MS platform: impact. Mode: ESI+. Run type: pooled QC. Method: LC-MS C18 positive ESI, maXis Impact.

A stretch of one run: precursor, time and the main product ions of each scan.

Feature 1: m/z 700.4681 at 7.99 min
87.0492 40
99.0859 22
103.0439 26
108.0916 39
115.0805 26
117.0948 100
175.1371 87
233.1776 39
389.2526 23
671.4514 28

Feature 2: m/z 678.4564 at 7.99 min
87.0497 43
99.0850 28
103.0431 29
108.0907 90
115.0786 46
117.0952 86
157.1260 50
175.1366 100
233.1811 29
637.3803 27

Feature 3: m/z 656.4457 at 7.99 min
87.0486 40
108.0904 100
117.0954 76
137.1106 23
157.1259 56
175.1358 66
233.1775 26
477.2672 22
627.4169 22
627.9221 21

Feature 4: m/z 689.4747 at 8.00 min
117.0962 73
157.1263 43
175.1361 100
391.1913 39
507.2765 36
565.3224 48
623.3643 50
686.4284 51
686.9260 59
687.4153 52

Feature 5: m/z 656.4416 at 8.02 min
87.0489 55
103.0436 63
108.0904 63
117.0957 100
157.1276 38
175.1371 90
233.1793 38
361.1883 32
477.2689 33
627.4205 32

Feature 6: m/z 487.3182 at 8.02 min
135.1217 9
154.0665 7
169.0888 8
182.0611 8
197.0843 100
198.0870 7
205.0899 9
231.1053 11
235.1033 9
237.1164 13

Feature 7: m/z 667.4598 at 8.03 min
99.0845 52
103.0455 52
117.0954 100
157.1262 40
175.1367 47
463.2498 54
579.3393 55
637.3787 59
664.4135 72
665.4995 41

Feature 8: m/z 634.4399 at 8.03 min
87.0489 76
99.0854 54
103.0439 48
108.0907 57
117.0954 100
157.1277 71
175.1373 71
233.1778 33
605.4057 48
605.9077 33

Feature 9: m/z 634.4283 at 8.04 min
87.0493 48
103.0449 41
108.0907 88
117.0956 87
157.1256 46
175.1373 100
233.1784 43
491.2836 34
605.4094 59
631.4478 34

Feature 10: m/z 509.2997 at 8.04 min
465.2716 100

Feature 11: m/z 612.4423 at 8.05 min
87.0483 82
99.0848 56
108.0910 61
115.0818 80
117.0958 93
131.0752 37
157.1271 100
175.1366 72
233.1763 41
609.3444 38

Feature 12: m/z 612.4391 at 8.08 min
87.0501 81
99.0844 41
108.0916 93
115.0805 57
117.0949 94
157.1279 61
175.1371 100
184.0799 40
233.1787 39
609.3409 36

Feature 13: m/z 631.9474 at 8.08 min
87.0497 32
117.0954 100
137.1108 32
157.1075 37
175.1389 57
233.1780 34
433.2430 35
628.4210 93
629.4432 88
630.4393 49

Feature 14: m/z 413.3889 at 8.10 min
149.1002 100
150.1059 11
151.0791 16
189.1327 38
190.1369 8
191.1097 6

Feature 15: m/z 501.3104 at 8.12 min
498.3413 10
499.2719 11
499.3764 100

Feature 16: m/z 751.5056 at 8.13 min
99.0864 33
108.0908 77
115.0797 41
117.0960 100
137.1127 28
157.1249 37
175.1367 83
233.1803 53
711.9673 49
749.4730 30

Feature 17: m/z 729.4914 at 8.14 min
87.0498 50
99.0855 56
108.0907 100
117.0946 93
137.1095 36
157.1275 55
175.1372 81
233.1813 84
700.4732 37
727.4963 34

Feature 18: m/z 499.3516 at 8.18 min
177.1594 20
372.2192 20
462.2699 16
481.3357 30
497.3310 73
497.3629 100

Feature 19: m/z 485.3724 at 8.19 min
399.3273 5
482.3685 8
483.3826 100

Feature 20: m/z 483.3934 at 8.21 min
194.1294 4
321.2811 4
331.2642 11
399.3279 15
400.3239 4
451.3595 4
465.3690 13
480.3240 9
481.2664 15
481.3676 100

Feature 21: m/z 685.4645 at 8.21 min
87.0494 38
103.0443 35
108.0906 81
117.0958 100
137.1122 54
157.1254 38
175.1368 84
233.1793 48
389.2536 35
656.4445 35

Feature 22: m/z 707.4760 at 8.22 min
87.0501 34
99.0846 24
108.0894 28
117.0950 100
157.1256 38
175.1376 79
233.1774 46
521.2989 18
678.4572 19
705.4568 18

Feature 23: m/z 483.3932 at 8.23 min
187.0387 13
194.1324 20
321.2830 14
399.3261 12
453.3723 97
454.3764 24
465.3786 12
481.2546 14
481.3658 100

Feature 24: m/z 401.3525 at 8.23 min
97.0698 63
109.0695 100
123.0842 13
133.1058 10
149.1366 10
159.1206 9
299.2395 19
365.3229 10
383.3333 33
384.3377 11

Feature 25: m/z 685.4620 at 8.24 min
87.0470 30
108.0908 42
117.0950 100
157.1069 32
157.1280 35
175.1375 60
186.1284 32
419.2245 31
535.3143 28
656.4441 31

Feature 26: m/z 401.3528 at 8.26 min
95.0905 9
97.0697 63
109.0695 100
121.1058 9
123.0851 17
135.1212 9
147.1214 9
149.1368 9
299.2395 12
383.3334 23

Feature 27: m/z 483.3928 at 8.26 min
187.0440 5
409.3128 4
453.3725 11
481.3677 100

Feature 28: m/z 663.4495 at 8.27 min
103.0430 48
117.0950 100
157.1283 77
175.1382 82
233.1801 82
375.1974 50
433.2422 58
634.4209 59
634.9377 49
661.4561 58

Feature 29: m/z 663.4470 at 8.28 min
99.0841 39
117.0947 100
157.1283 37
175.1371 83
233.1764 52
389.2573 42
433.2446 37
447.2889 41
660.4317 41
661.4608 73

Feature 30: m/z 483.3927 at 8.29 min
383.3275 7
481.2708 8
481.3687 100

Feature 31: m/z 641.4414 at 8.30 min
117.0960 76
157.1278 34
175.1376 88
233.1814 30
389.2169 29
389.2488 28
447.2599 27
612.4127 100
612.9209 50
613.4173 30

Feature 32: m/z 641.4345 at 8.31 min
87.0495 51
117.0950 89
157.1273 44
175.1377 60
233.1776 47
389.2164 55
505.2984 46
612.4167 100
612.9194 78
621.3762 44

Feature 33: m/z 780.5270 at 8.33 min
87.0494 43
108.0900 45
115.0803 48
117.0959 100
137.1113 35
157.1243 39
175.1388 90
186.1307 43
233.1774 42
693.9954 54

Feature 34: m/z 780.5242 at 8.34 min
87.0494 30
103.0412 31
108.0909 43
117.0959 100
133.0911 38
157.1265 49
175.1359 89
233.1808 29
389.2476 34
693.9874 48

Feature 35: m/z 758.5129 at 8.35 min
99.0858 42
103.0440 35
108.0905 100
115.0813 30
117.0958 95
157.1084 33
157.1269 29
175.1357 72
186.1292 38
233.1789 43

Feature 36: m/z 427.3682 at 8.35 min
137.1006 6
149.0997 10
163.1165 8
165.0953 100
166.0986 10
177.0955 15
191.1119 12
203.1101 8
205.1252 13

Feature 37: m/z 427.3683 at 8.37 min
137.1006 5
149.1006 9
163.1161 7
165.0953 100
166.0986 11
177.0954 14
191.1098 11
203.1102 8
205.1260 13
219.1417 5

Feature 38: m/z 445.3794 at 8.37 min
149.1014 12
163.1140 10
165.0952 100
166.0989 13
177.0965 24
191.1097 17
203.1099 17
205.1268 28
231.1400 11
427.3593 8

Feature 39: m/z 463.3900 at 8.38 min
149.0994 8
163.1168 8
165.0957 100
166.0980 9
177.0947 9
191.1100 13
203.1098 9
205.1250 16
231.1411 8
427.3596 21

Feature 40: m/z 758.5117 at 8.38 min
87.0488 46
115.0804 40
117.0957 98
131.0727 37
157.1094 47
175.1366 100
186.1278 66
233.1778 68
447.2966 39
729.4926 41

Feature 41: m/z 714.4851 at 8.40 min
108.0894 64
115.0794 33
117.0955 100
137.1105 29
157.1270 73
175.1367 92
186.1270 40
233.1789 58
361.1877 31
419.2284 34

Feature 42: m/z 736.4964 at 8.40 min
87.0484 44
99.0854 49
108.0902 49
117.0957 89
175.1370 100
186.1306 33
233.1795 33
389.2515 31
447.2909 28
637.3795 33

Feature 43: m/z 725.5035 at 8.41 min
117.0954 81
175.1371 63
405.2105 42
463.2524 49
521.2927 49
637.3795 41
695.4242 50
722.4615 59
723.4666 100
723.8020 66

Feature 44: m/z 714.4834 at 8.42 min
87.0491 31
99.0844 37
103.0440 32
108.0913 45
115.0789 31
117.0954 100
137.1104 31
175.1382 79
233.1778 46
389.2510 31

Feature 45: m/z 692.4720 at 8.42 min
87.0488 51
99.0864 36
103.0439 40
108.0903 68
115.0801 35
117.0958 100
137.1133 32
157.1253 74
175.1375 77
233.1781 38

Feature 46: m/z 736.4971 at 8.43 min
99.0852 25
108.0895 29
117.0954 100
131.0721 26
133.0901 39
175.1378 39
186.1285 36
233.1790 24
389.2507 23
733.4553 32

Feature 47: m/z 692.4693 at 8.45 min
99.0868 46
103.0430 35
108.0900 69
115.0791 34
117.0959 100
157.1247 41
175.1369 52
233.1790 36
375.2006 38
663.4516 33

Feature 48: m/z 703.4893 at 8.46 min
103.0418 82
117.0955 100
175.1365 91
419.2259 67
535.3164 67
593.3619 64
651.3953 65
699.9448 70
700.4414 62
700.9552 62

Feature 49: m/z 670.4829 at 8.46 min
87.0484 38
108.0898 100
115.0797 37
117.0956 66
137.1118 41
157.1271 36
175.1374 53
233.1794 18
667.4892 33
668.4942 18

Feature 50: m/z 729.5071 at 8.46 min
87.0494 47
99.0835 51
108.0918 73
117.0947 98
131.0747 78
133.0888 49
175.1373 85
306.2841 100
725.9580 50
726.4758 56

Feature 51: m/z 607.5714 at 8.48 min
135.1213 11
149.1370 12
163.1526 10
189.1677 13
203.1831 13
205.1987 11
257.2300 11
285.2602 15
369.3546 100
370.3579 30

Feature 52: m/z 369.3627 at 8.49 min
95.0902 79
109.1058 85
121.1053 67
135.1219 89
147.1221 90
149.1370 80
161.1368 81
175.1526 95
189.1678 100
203.1832 71

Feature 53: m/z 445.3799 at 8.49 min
149.1001 10
151.0798 43
165.0950 100
166.0980 9
177.0947 13
191.1099 17
205.1268 18
219.1403 8
231.1387 9
427.3593 8

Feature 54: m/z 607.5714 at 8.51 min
135.1212 15
149.1373 17
189.1678 16
203.1831 13
205.1980 13
243.2142 14
257.2297 13
285.2617 17
369.3546 100
370.3578 33

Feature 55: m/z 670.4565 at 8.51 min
117.0953 100
132.1071 38
175.1364 59
233.1778 48
389.2182 54
447.2559 51
505.3018 40
505.3326 36
641.4367 82
641.9400 60

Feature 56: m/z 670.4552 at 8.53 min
117.0954 82
175.1380 73
233.1796 45
331.2112 31
389.2580 28
447.2621 32
505.2947 35
610.0718 34
641.4380 100
641.9406 83

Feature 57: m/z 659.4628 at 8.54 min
87.0508 36
117.0587 84
117.0962 97
157.1260 40
175.1370 37
389.2172 65
447.2614 100
505.3011 68
563.3411 54
621.3821 69

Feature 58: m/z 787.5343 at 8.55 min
87.0491 24
99.0825 23
108.0909 60
115.0799 40
117.0957 86
175.1374 100
184.0768 23
186.1288 32
233.1775 36
447.2944 24

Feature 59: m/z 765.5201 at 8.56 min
87.0485 32
99.0845 51
103.0431 34
108.0915 73
115.0803 44
117.0952 100
137.1123 38
157.1257 31
175.1379 94
233.1774 44

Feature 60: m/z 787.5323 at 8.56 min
87.0501 35
99.0850 28
108.0893 34
115.0799 32
117.0954 80
157.1268 37
175.1369 100
184.0776 31
233.1767 35
389.2535 44

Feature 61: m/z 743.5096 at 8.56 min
99.0859 25
103.0452 30
108.0911 70
115.0799 41
117.0957 100
137.1109 29
157.1265 43
175.1380 96
186.1279 29
233.1797 42

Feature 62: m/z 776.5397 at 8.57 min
103.0434 49
108.0922 42
117.0954 100
175.1374 90
233.1768 46
391.1966 52
693.9966 46
739.4478 56
773.5016 86
774.0214 35

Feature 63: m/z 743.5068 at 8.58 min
87.0485 37
99.0853 42
108.0907 71
115.0792 33
117.0954 100
157.1253 54
175.1369 82
186.1286 31
233.1787 38
419.2243 30

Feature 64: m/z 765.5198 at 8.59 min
87.0498 27
99.0862 33
115.0801 33
117.0954 100
157.1085 28
157.1254 40
175.1365 90
233.1779 36
363.2878 76
389.2513 33

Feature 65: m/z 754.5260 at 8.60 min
99.0845 40
103.0439 38
115.0791 40
117.0953 100
175.1367 62
233.1782 59
425.3414 43
521.2985 41
751.4833 83
751.9815 47

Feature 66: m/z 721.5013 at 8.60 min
87.0497 60
99.0859 53
108.0910 75
115.0801 36
117.0955 100
137.1111 40
157.1258 50
175.1366 65
233.1792 55
718.4555 42

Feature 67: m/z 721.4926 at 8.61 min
87.0490 41
99.0861 39
103.0429 35
108.0902 56
115.0794 41
117.0960 100
157.1274 45
175.1368 95
233.1785 31
447.2935 32

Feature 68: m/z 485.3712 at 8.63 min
483.3452 100

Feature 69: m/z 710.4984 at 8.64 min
103.0434 54
117.0950 100
161.0859 56
175.1374 64
375.2027 83
433.2445 71
491.2876 92
549.3221 85
607.3652 81
665.4135 74

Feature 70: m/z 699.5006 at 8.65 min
87.0490 35
99.0862 46
108.0909 59
115.0804 30
117.0964 100
137.1110 37
157.1259 43
175.1364 33
233.1779 33
639.7634 30

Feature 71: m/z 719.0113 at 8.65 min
117.0952 97
157.1276 46
175.1367 100
233.1771 36
389.2499 37
433.2417 54
447.2962 36
665.4139 38
715.4770 54
715.9926 38

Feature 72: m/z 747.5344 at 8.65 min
117.0966 22
175.1379 20
233.1805 10
391.2342 12
739.4814 11
743.4832 10
743.9882 100
744.4897 76
744.9928 26
745.4914 9

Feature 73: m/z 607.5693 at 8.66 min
135.1210 16
243.2141 20
285.2586 17
367.3384 23
369.3549 100
370.3578 35
385.3477 49
386.3555 20
403.3597 25
606.0619 69

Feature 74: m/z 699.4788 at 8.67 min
99.0851 52
108.0909 54
117.0950 100
157.1267 48
175.1361 53
177.1169 34
306.2852 36
639.7585 36
670.4652 31
697.0820 29

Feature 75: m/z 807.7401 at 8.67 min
149.1360 8
189.1683 8
205.1974 10
243.2148 13
367.3405 20
369.3552 75
370.3597 20
385.3491 26
403.3597 100
404.3634 29

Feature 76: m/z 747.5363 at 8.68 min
115.0798 12
117.0956 25
391.2304 17
681.4421 12
714.4794 17
743.4841 16
743.9926 100
744.4887 90
744.9922 40
745.4912 19

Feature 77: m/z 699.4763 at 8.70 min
117.0956 78
157.1274 37
175.1366 62
233.1777 38
389.2526 40
447.2610 52
447.2901 49
563.3604 36
670.4575 100
670.9612 48

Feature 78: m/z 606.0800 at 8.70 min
87.0475 46
115.0796 63
117.0972 93
175.1386 53
331.2095 93
389.2519 100
447.2971 63
603.3815 70
604.0577 44
604.3970 55

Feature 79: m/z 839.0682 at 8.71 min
99.0861 42
117.0955 100
157.1269 48
175.1377 77
186.1267 27
233.1792 43
389.2524 28
505.3297 26
783.4719 25
836.0320 35

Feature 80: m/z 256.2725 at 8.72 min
69.0766 29
70.0704 18
83.0914 56
84.0861 72
98.1014 28
238.2557 100
239.2571 23

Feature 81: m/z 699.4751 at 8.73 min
99.0851 37
117.0956 100
175.1365 66
233.1753 37
389.2185 42
389.2541 39
447.2948 36
670.4620 74
670.9560 47
697.0810 37

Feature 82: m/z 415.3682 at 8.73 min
151.0798 100
152.0826 10
177.0947 6
191.1107 22

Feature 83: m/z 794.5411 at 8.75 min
108.0901 50
117.0954 100
157.1252 39
175.1366 68
233.1799 30
447.2946 34
753.4600 28
791.5213 40
791.8475 38
792.1802 38

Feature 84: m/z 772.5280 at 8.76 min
87.0491 44
99.0851 42
108.0910 45
115.0791 35
117.0952 100
157.1264 46
175.1367 93
233.1772 48
389.2556 37
447.2927 36

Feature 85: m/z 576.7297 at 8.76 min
115.0800 68
117.0955 100
175.1345 82
184.0770 62
331.2043 44
389.2517 62
407.2299 47
447.2950 76
505.3304 55
509.2981 47

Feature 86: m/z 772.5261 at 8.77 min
87.0495 41
99.0858 46
103.0446 33
108.0902 57
115.0798 38
117.0958 100
157.1081 30
157.1265 57
175.1371 60
233.1780 48

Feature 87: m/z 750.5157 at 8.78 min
108.0895 35
117.0953 36
137.1115 25
157.1249 21
175.1364 40
233.1784 19
747.4823 81
747.8209 100
748.1542 76
748.4947 36

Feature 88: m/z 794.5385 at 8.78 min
87.0489 24
99.0863 33
108.0916 39
117.0961 49
157.1071 34
157.1280 31
165.0887 24
175.1366 100
389.2551 26
791.8478 28

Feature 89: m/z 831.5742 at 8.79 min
117.0953 66
157.1257 59
175.1366 100
184.0770 64
233.1774 39
363.1992 36
389.2573 35
447.2942 39
769.4909 41
828.0299 38

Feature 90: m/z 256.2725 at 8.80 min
69.0753 33
70.0720 57
83.0911 50
84.0858 100
95.0913 12
97.1063 24
98.1023 30
182.1980 9
238.2566 78
239.2598 10

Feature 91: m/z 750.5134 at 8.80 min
99.0860 10
108.0911 19
117.0956 25
175.1372 22
433.2446 11
747.4874 78
747.8207 100
748.1565 87
748.4904 31
748.8217 18

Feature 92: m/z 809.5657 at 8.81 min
99.0862 38
117.0955 100
151.0900 42
175.1374 81
186.1270 38
389.2516 44
447.2940 30
505.3337 34
725.4709 35
806.0217 31

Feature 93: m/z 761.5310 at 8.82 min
115.0795 31
117.0956 45
157.1268 32
175.1357 36
535.3143 25
709.4370 28
757.9924 44
758.4833 100
758.9919 42
759.5010 33

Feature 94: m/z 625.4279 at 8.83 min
477.9913 5
540.0070 11
558.0174 5
622.0293 100
623.0338 24

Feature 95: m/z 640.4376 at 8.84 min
87.0487 56
115.0812 76
117.0961 82
175.1371 63
313.2009 53
389.2553 100
447.2931 89
455.2744 50
505.3370 91
637.3896 51

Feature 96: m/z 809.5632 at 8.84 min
117.0944 100
133.0907 45
157.1303 45
175.1367 55
186.1301 47
233.1762 50
447.2965 59
551.3494 42
667.4271 50
725.4691 48

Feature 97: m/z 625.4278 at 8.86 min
477.9932 5
540.0060 9
558.0169 4
622.0297 100
623.0329 25

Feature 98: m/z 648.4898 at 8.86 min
87.0474 43
99.0856 53
108.0917 60
115.0802 72
117.0963 100
157.1255 55
175.1375 98
233.1813 26
625.4043 26
625.7415 45

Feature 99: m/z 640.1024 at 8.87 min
87.0488 56
99.0850 48
117.0963 100
133.0894 38
175.1353 40
389.2526 45
447.2948 45
542.2543 31
585.3965 37
638.3888 34

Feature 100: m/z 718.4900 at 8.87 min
99.0840 33
115.0793 45
117.0957 100
175.1372 64
389.2177 60
447.2594 55
505.3003 72
563.3414 43
621.3774 51
679.4231 58
